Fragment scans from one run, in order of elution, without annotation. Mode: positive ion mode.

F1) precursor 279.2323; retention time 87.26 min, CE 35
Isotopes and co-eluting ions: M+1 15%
94.963 = 28 | 109.044 = 9 | 123.007 = 26 | 135.076 = 8 | 137.002 = 19 | 149.080 = 13 | 151.153 = 16 | 161.064 = 13 | 163.085 = 9 | 165.085 = 20 | 166.982 = 16 | 173.084 = 14 | 177.140 = 16 | 179.051 = 16 | 181.121 = 12 | 187.184 = 11 | 191.075 = 9 | 192.995 = 9 | 195.063 = 23 | 205.149 = 14 | 209.115 = 21 | 219.267 = 8 | 221.250 = 14 | 223.162 = 24 | 235.010 = 13 | 237.237 = 9 | 261.267 = 100 | 263.017 = 9

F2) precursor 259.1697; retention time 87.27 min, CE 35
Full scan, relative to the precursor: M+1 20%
78.938 = 19 | 82.951 = 13 | 90.889 = 11 | 92.988 = 7 | 94.980 = 6 | 105.024 = 12 | 106.953 = 77 | 118.970 = 14 | 120.895 = 17 | 123.009 = 10 | 125.023 = 10 | 129.012 = 10 | 133.019 = 17 | 142.990 = 11 | 145.090 = 9 | 147.048 = 54 | 149.019 = 10 | 153.078 = 30 | 161.073 = 41 | 163.120 = 14 | 173.949 = 100 | 175.045 = 25 | 184.898 = 7 | 189.078 = 18 | 203.194 = 20 | 217.130 = 9 | 231.242 = 18 | 241.199 = 14

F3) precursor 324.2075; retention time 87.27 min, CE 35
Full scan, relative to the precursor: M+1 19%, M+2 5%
268.161 = 100

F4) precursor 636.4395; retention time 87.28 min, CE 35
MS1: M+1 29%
198.841 = 11 | 207.039 = 7 | 208.134 = 14 | 232.983 = 9 | 236.260 = 10 | 262.206 = 7 | 271.088 = 8 | 301.047 = 58 | 335.345 = 9 | 339.391 = 9 | 341.228 = 8 | 379.428 = 9 | 387.206 = 17 | 389.226 = 11 | 391.365 = 9 | 414.177 = 7 | 415.325 = 10 | 469.511 = 7 | 491.561 = 12 | 521.564 = 19 | 524.272 = 8 | 539.577 = 8 | 583.494 = 15 | 592.532 = 7 | 601.478 = 100 | 605.794 = 12 | 618.307 = 11 | 619.434 = 87

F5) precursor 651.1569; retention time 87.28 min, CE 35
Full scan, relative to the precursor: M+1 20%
271.128 = 100 | 272.073 = 47 | 519.200 = 50 | 520.231 = 44 | 566.282 = 5 | 633.503 = 17

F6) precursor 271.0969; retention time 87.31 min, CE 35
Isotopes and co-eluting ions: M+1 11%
202.989 = 100

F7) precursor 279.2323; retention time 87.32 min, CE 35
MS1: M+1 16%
80.931 = 14 | 94.992 = 28 | 109.026 = 23 | 122.987 = 20 | 137.058 = 18 | 147.010 = 9 | 149.116 = 16 | 151.110 = 18 | 159.128 = 10 | 163.103 = 14 | 165.072 = 13 | 166.971 = 13 | 173.031 = 15 | 177.140 = 15 | 179.153 = 15 | 181.079 = 15 | 187.203 = 9 | 191.119 = 11 | 195.191 = 22 | 205.166 = 14 | 209.102 = 29 | 219.242 = 10 | 221.147 = 16 | 223.154 = 18 | 235.033 = 10 | 237.114 = 10 | 243.174 = 62 | 261.266 = 100

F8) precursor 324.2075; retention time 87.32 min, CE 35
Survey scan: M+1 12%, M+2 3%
268.133 = 100

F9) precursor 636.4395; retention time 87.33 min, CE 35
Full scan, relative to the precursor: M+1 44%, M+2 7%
207.063 = 7 | 233.132 = 17 | 239.032 = 9 | 301.012 = 13 | 312.294 = 10 | 315.259 = 7 | 316.159 = 6 | 327.141 = 8 | 340.071 = 8 | 364.205 = 12 | 380.245 = 6 | 385.286 = 6 | 395.401 = 6 | 400.109 = 11 | 474.534 = 15 | 490.713 = 6 | 500.523 = 11 | 504.942 = 12 | 509.620 = 8 | 562.580 = 9 | 572.890 = 12 | 583.392 = 12 | 601.380 = 78 | 605.323 = 25 | 606.659 = 6 | 609.465 = 11 | 614.086 = 11 | 619.488 = 100

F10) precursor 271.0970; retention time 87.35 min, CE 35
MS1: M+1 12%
202.984 = 100

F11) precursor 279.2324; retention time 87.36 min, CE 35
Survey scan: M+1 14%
80.983 = 8 | 94.955 = 29 | 109.017 = 19 | 121.043 = 9 | 123.038 = 23 | 137.047 = 24 | 147.120 = 8 | 149.073 = 11 | 151.063 = 19 | 159.136 = 8 | 163.075 = 9 | 165.122 = 16 | 166.974 = 8 | 173.148 = 13 | 177.086 = 10 | 179.118 = 14 | 181.059 = 17 | 187.155 = 14 | 191.007 = 14 | 195.144 = 22 | 205.147 = 10 | 209.109 = 31 | 219.167 = 8 | 221.013 = 17 | 223.200 = 30 | 234.911 = 10 | 243.263 = 55 | 261.226 = 100

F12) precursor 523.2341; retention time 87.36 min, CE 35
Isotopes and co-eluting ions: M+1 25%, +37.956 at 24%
167.103 = 5 | 177.001 = 26 | 197.214 = 6 | 252.960 = 8 | 263.331 = 7 | 264.112 = 8 | 289.232 = 10 | 293.236 = 5 | 305.229 = 6 | 307.154 = 5 | 338.390 = 8 | 355.341 = 6 | 369.331 = 5 | 372.075 = 6 | 381.301 = 11 | 386.881 = 10 | 419.426 = 6 | 423.212 = 9 | 425.374 = 5 | 431.431 = 9 | 451.549 = 8 | 477.228 = 6 | 478.386 = 12 | 482.468 = 6 | 487.502 = 8 | 491.468 = 11 | 505.150 = 100 | 505.854 = 15

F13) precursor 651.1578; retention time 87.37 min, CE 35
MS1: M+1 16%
271.080 = 100 | 272.179 = 24 | 475.196 = 5 | 519.158 = 58 | 520.190 = 30 | 564.997 = 6 | 566.197 = 6 | 633.418 = 4 | 634.548 = 5

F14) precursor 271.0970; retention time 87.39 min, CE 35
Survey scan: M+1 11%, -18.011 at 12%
202.997 = 100

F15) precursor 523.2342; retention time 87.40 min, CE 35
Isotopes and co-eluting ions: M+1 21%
146.971 = 7 | 177.124 = 8 | 210.923 = 6 | 227.092 = 10 | 260.957 = 9 | 269.192 = 7 | 294.348 = 10 | 301.319 = 7 | 304.236 = 10 | 328.165 = 8 | 329.355 = 12 | 334.217 = 7 | 337.104 = 17 | 338.397 = 8 | 349.409 = 9 | 355.199 = 7 | 359.435 = 6 | 363.394 = 7 | 388.338 = 7 | 389.162 = 9 | 423.148 = 6 | 452.507 = 11 | 463.352 = 14 | 477.509 = 6 | 487.781 = 8 | 490.105 = 7 | 504.505 = 23 | 505.375 = 100

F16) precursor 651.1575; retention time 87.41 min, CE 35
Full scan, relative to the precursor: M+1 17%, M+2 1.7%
271.111 = 100 | 272.191 = 33 | 433.201 = 5 | 519.204 = 63 | 520.165 = 29 | 565.229 = 6

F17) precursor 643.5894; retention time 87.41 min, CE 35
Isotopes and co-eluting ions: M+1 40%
227.226 = 5 | 287.208 = 6 | 313.061 = 11 | 323.306 = 6 | 347.374 = 12 | 355.311 = 7 | 365.028 = 11 | 367.357 = 8 | 372.131 = 6 | 386.861 = 6 | 429.668 = 7 | 492.438 = 7 | 521.443 = 12 | 531.320 = 7 | 538.628 = 7 | 545.878 = 7 | 557.763 = 10 | 569.753 = 5 | 577.219 = 9 | 583.503 = 16 | 587.589 = 7 | 595.159 = 5 | 598.457 = 8 | 601.931 = 19 | 607.545 = 24 | 613.011 = 5 | 614.629 = 9 | 625.377 = 100

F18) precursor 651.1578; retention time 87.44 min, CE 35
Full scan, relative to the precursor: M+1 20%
271.145 = 100 | 433.102 = 4 | 475.180 = 4 | 519.154 = 67 | 565.199 = 6

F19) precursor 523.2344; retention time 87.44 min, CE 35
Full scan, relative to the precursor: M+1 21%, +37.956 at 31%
177.051 = 21 | 184.139 = 5 | 195.017 = 5 | 209.020 = 5 | 211.086 = 13 | 240.120 = 6 | 253.307 = 5 | 264.221 = 5 | 275.046 = 9 | 285.266 = 5 | 309.127 = 5 | 331.319 = 8 | 351.256 = 9 | 353.693 = 7 | 366.991 = 5 | 371.407 = 5 | 394.802 = 7 | 399.487 = 11 | 419.440 = 11 | 431.442 = 10 | 435.339 = 9 | 446.452 = 6 | 449.482 = 5 | 467.706 = 9 | 478.550 = 22 | 504.386 = 100 | 505.245 = 77 | 513.995 = 11

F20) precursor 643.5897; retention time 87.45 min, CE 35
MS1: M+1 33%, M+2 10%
331.229 = 6 | 335.218 = 5 | 401.150 = 4 | 435.029 = 5 | 446.063 = 8 | 471.243 = 6 | 491.253 = 8 | 503.443 = 4 | 510.312 = 5 | 532.466 = 4 | 535.676 = 4 | 555.511 = 4 | 568.953 = 5 | 583.620 = 11 | 599.234 = 4 | 607.341 = 12 | 611.350 = 8 | 615.370 = 9 | 625.447 = 100

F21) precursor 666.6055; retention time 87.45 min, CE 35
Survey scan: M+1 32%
249.263 = 8 | 265.164 = 9 | 377.341 = 10 | 382.472 = 8 | 422.263 = 12 | 435.010 = 14 | 482.314 = 10 | 524.397 = 18 | 531.805 = 8 | 534.256 = 13 | 563.374 = 23 | 568.854 = 11 | 574.353 = 20 | 579.505 = 13 | 591.500 = 10 | 595.235 = 9 | 602.362 = 13 | 620.095 = 16 | 643.492 = 47 | 648.414 = 100 | 649.567 = 66

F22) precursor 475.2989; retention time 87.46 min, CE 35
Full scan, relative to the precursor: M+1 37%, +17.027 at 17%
271.231 = 60 | 363.198 = 11 | 419.191 = 100 | 457.280 = 21

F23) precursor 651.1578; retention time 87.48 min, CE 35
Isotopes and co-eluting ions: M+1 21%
271.073 = 100 | 433.152 = 4 | 519.109 = 63

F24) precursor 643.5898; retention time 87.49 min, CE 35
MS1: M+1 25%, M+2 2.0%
205.114 = 12 | 271.229 = 16 | 284.072 = 11 | 336.696 = 8 | 338.899 = 11 | 347.191 = 9 | 397.130 = 7 | 399.302 = 8 | 437.294 = 11 | 455.701 = 16 | 464.346 = 13 | 470.076 = 14 | 492.426 = 13 | 512.915 = 28 | 517.662 = 10 | 525.534 = 14 | 537.477 = 11 | 541.462 = 25 | 549.481 = 9 | 553.506 = 10 | 583.207 = 14 | 601.632 = 17 | 608.505 = 26 | 611.575 = 15 | 625.449 = 100 | 626.964 = 6

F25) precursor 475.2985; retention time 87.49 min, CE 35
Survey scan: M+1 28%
271.071 = 63 | 363.180 = 18 | 419.311 = 100 | 431.232 = 5 | 449.702 = 4 | 456.499 = 5 | 457.401 = 13

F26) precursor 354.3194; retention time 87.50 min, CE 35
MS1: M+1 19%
295.280 = 7 | 313.136 = 100 | 331.170 = 46 | 336.363 = 17

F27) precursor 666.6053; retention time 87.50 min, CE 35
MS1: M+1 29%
218.090 = 21 | 243.128 = 27 | 310.189 = 16 | 341.289 = 29 | 355.151 = 25 | 388.374 = 21 | 392.296 = 39 | 400.150 = 19 | 423.506 = 21 | 457.436 = 17 | 465.267 = 19 | 466.065 = 29 | 493.451 = 41 | 524.336 = 19 | 535.070 = 21 | 540.507 = 43 | 568.509 = 23 | 577.343 = 23 | 582.431 = 29 | 620.423 = 21 | 623.393 = 19 | 625.432 = 46 | 630.544 = 27 | 631.287 = 31 | 632.507 = 43 | 648.155 = 98 | 648.764 = 100 | 649.903 = 29

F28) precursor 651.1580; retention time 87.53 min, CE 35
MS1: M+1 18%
271.068 = 100 | 433.055 = 5 | 519.224 = 73 | 565.101 = 7 | 633.279 = 4

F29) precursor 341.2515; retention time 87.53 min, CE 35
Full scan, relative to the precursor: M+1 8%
247.247 = 8 | 305.298 = 6 | 323.282 = 100

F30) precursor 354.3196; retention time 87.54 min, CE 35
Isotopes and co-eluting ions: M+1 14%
295.276 = 8 | 313.232 = 100 | 331.101 = 50 | 336.336 = 20

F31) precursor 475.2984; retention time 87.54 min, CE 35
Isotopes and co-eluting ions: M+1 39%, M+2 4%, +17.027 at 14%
271.088 = 100 | 363.300 = 19 | 419.234 = 96 | 456.941 = 11

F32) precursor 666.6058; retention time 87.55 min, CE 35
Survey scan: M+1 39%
261.188 = 11 | 271.100 = 22 | 287.189 = 20 | 332.277 = 10 | 335.268 = 11 | 357.192 = 11 | 381.268 = 11 | 396.145 = 16 | 421.191 = 17 | 501.126 = 11 | 506.562 = 11 | 536.391 = 10 | 537.647 = 9 | 538.446 = 16 | 542.309 = 12 | 543.330 = 11 | 564.657 = 9 | 586.287 = 9 | 594.500 = 10 | 606.240 = 24 | 616.402 = 25 | 622.416 = 11 | 623.908 = 9 | 630.903 = 18 | 635.392 = 10 | 647.784 = 21 | 648.488 = 100 | 649.513 = 19

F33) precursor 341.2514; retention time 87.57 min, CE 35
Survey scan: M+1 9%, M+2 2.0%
135.023 = 4 | 247.277 = 8 | 323.287 = 100

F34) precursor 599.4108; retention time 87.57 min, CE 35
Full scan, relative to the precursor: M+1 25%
203.206 = 6 | 207.058 = 5 | 221.228 = 48 | 249.069 = 11 | 257.807 = 6 | 270.199 = 6 | 311.226 = 5 | 313.371 = 10 | 319.157 = 5 | 355.375 = 5 | 379.259 = 8 | 380.289 = 4 | 387.207 = 5 | 391.424 = 17 | 427.373 = 5 | 437.438 = 7 | 441.345 = 6 | 507.518 = 100 | 526.933 = 6 | 539.482 = 13 | 545.710 = 8 | 557.707 = 5 | 568.358 = 7 | 580.517 = 5 | 581.573 = 81 | 582.462 = 7

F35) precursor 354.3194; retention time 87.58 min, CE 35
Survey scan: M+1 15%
295.252 = 5 | 313.187 = 100 | 331.155 = 47 | 336.331 = 18

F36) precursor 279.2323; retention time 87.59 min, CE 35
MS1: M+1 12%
80.977 = 13 | 94.994 = 26 | 95.983 = 12 | 108.997 = 12 | 123.059 = 25 | 137.064 = 26 | 138.106 = 19 | 151.161 = 14 | 152.131 = 13 | 164.105 = 12 | 166.043 = 12 | 172.982 = 14 | 174.111 = 14 | 177.188 = 14 | 178.065 = 16 | 180.201 = 12 | 181.178 = 12 | 182.093 = 15 | 188.098 = 17 | 196.136 = 21 | 203.146 = 11 | 210.148 = 30 | 223.211 = 14 | 224.237 = 22 | 244.249 = 77 | 261.318 = 29 | 262.290 = 100 | 263.279 = 17

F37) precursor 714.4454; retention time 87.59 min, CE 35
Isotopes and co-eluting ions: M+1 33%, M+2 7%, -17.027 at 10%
257.294 = 10 | 261.274 = 13 | 323.047 = 11 | 332.135 = 11 | 369.091 = 12 | 387.244 = 11 | 395.016 = 23 | 411.016 = 14 | 418.405 = 12 | 437.278 = 15 | 498.772 = 13 | 506.363 = 13 | 517.407 = 53 | 537.716 = 13 | 544.560 = 10 | 565.468 = 13 | 612.276 = 19 | 617.548 = 18 | 657.896 = 13 | 668.306 = 24 | 669.623 = 18 | 670.454 = 14 | 679.645 = 36 | 692.821 = 14 | 695.557 = 42 | 696.602 = 100 | 697.744 = 22 | 699.736 = 13

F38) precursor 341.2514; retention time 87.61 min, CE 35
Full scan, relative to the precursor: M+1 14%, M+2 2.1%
135.095 = 5 | 247.305 = 8 | 299.295 = 4 | 323.332 = 100

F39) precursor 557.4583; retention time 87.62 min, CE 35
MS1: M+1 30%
203.218 = 5 | 225.240 = 8 | 279.221 = 8 | 297.277 = 5 | 331.146 = 6 | 353.221 = 4 | 407.424 = 4 | 409.356 = 8 | 415.443 = 7 | 423.438 = 7 | 427.331 = 4 | 435.683 = 5 | 439.265 = 4 | 473.522 = 4 | 487.513 = 12 | 504.754 = 7 | 521.483 = 60 | 538.884 = 12 | 539.543 = 100

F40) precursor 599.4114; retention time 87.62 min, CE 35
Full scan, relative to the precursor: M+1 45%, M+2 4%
180.988 = 5 | 191.011 = 8 | 207.088 = 7 | 221.110 = 46 | 239.261 = 4 | 299.295 = 4 | 331.278 = 5 | 341.160 = 5 | 361.300 = 6 | 364.352 = 14 | 373.034 = 8 | 377.419 = 7 | 383.463 = 6 | 387.211 = 4 | 399.235 = 6 | 427.434 = 12 | 431.218 = 4 | 472.957 = 4 | 493.168 = 4 | 507.505 = 82 | 519.341 = 4 | 539.435 = 15 | 541.396 = 8 | 543.266 = 8 | 553.635 = 4 | 563.537 = 15 | 581.472 = 100

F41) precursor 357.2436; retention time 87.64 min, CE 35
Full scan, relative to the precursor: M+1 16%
149.162 = 10 | 151.005 = 11 | 163.027 = 9 | 172.979 = 5 | 191.069 = 47 | 204.921 = 14 | 207.065 = 5 | 221.149 = 10 | 232.996 = 8 | 241.196 = 9 | 243.212 = 7 | 245.217 = 5 | 257.163 = 20 | 259.214 = 79 | 268.853 = 5 | 273.149 = 36 | 275.340 = 5 | 283.187 = 7 | 287.318 = 6 | 295.326 = 4 | 296.255 = 6 | 315.154 = 16 | 315.870 = 20 | 338.342 = 72 | 339.342 = 100

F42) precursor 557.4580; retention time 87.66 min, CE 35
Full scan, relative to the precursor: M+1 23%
331.349 = 9 | 353.229 = 5 | 397.471 = 4 | 409.461 = 5 | 423.394 = 5 | 437.504 = 9 | 473.479 = 7 | 487.370 = 6 | 503.665 = 7 | 521.539 = 65 | 539.480 = 100

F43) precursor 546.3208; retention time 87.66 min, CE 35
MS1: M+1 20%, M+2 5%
380.203 = 4 | 405.292 = 100 | 528.469 = 13

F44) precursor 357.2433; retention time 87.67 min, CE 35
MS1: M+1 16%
151.104 = 9 | 191.131 = 33 | 203.123 = 5 | 207.223 = 6 | 219.156 = 5 | 233.174 = 4 | 241.159 = 10 | 257.215 = 30 | 258.181 = 5 | 259.225 = 71 | 273.144 = 24 | 275.264 = 4 | 283.206 = 6 | 301.221 = 5 | 315.049 = 23 | 315.842 = 8 | 325.335 = 4 | 328.904 = 5 | 333.662 = 4 | 338.415 = 50 | 339.295 = 100

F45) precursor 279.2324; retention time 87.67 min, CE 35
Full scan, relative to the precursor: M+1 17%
94.883 = 31 | 96.006 = 18 | 109.047 = 19 | 123.045 = 28 | 124.002 = 19 | 136.897 = 22 | 138.087 = 16 | 149.138 = 14 | 151.107 = 16 | 152.068 = 18 | 163.089 = 20 | 166.094 = 17 | 172.989 = 18 | 174.130 = 17 | 178.091 = 15 | 180.085 = 12 | 187.121 = 15 | 188.128 = 16 | 195.053 = 24 | 196.163 = 22 | 209.136 = 17 | 210.197 = 18 | 223.165 = 16 | 224.158 = 28 | 243.196 = 18 | 244.264 = 87 | 261.267 = 45 | 262.278 = 100

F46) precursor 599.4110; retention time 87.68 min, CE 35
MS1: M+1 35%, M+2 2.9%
209.200 = 5 | 221.181 = 40 | 249.241 = 7 | 299.352 = 12 | 321.263 = 6 | 377.367 = 11 | 383.312 = 6 | 489.765 = 5 | 507.516 = 100 | 555.476 = 7 | 563.562 = 7 | 568.405 = 6 | 581.520 = 52

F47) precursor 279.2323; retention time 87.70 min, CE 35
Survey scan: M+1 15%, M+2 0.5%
80.966 = 13 | 94.945 = 35 | 108.999 = 24 | 121.052 = 8 | 123.060 = 32 | 135.084 = 8 | 137.064 = 35 | 147.088 = 10 | 148.964 = 12 | 151.044 = 26 | 161.120 = 13 | 163.126 = 13 | 164.991 = 21 | 166.951 = 8 | 173.102 = 23 | 177.066 = 18 | 179.140 = 17 | 181.126 = 17 | 187.085 = 17 | 191.146 = 17 | 195.175 = 31 | 205.163 = 13 | 209.080 = 39 | 219.226 = 10 | 223.152 = 34 | 237.164 = 8 | 243.211 = 76 | 261.167 = 100

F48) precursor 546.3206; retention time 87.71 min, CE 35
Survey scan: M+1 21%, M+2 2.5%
405.293 = 100 | 528.383 = 12

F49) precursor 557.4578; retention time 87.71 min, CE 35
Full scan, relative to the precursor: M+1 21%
245.129 = 5 | 265.265 = 5 | 335.254 = 5 | 367.384 = 7 | 377.398 = 4 | 383.466 = 5 | 391.370 = 4 | 401.471 = 7 | 415.465 = 13 | 423.386 = 10 | 465.514 = 4 | 487.471 = 8 | 501.514 = 6 | 503.557 = 10 | 521.500 = 73 | 539.442 = 100

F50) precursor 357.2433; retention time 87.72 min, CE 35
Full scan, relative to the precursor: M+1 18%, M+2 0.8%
149.099 = 11 | 151.033 = 9 | 161.039 = 4 | 164.993 = 4 | 177.030 = 7 | 187.063 = 8 | 189.095 = 5 | 191.156 = 67 | 205.114 = 8 | 221.132 = 5 | 241.231 = 16 | 257.174 = 40 | 259.175 = 53 | 273.248 = 24 | 283.257 = 9 | 301.127 = 17 | 315.224 = 10 | 316.007 = 4 | 321.205 = 6 | 338.418 = 52 | 339.385 = 100

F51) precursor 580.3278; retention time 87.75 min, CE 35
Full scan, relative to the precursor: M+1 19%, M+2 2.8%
269.157 = 35 | 287.216 = 90 | 312.224 = 42 | 341.280 = 100 | 392.401 = 23 | 410.266 = 72 | 439.305 = 34 | 446.261 = 9 | 464.185 = 17 | 482.293 = 22 | 561.594 = 18 | 562.445 = 15

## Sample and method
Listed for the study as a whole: Petroselinum crispum, blank sample
Mass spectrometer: LTQ-FT (Thermo Fisher Scientific)
Sample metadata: treatment: cultivation shelf grown; tissue: shoot; cultivar: Paramount; organism: Petroselinum crispum
Project: LC-MS analysis of parsley
Accession: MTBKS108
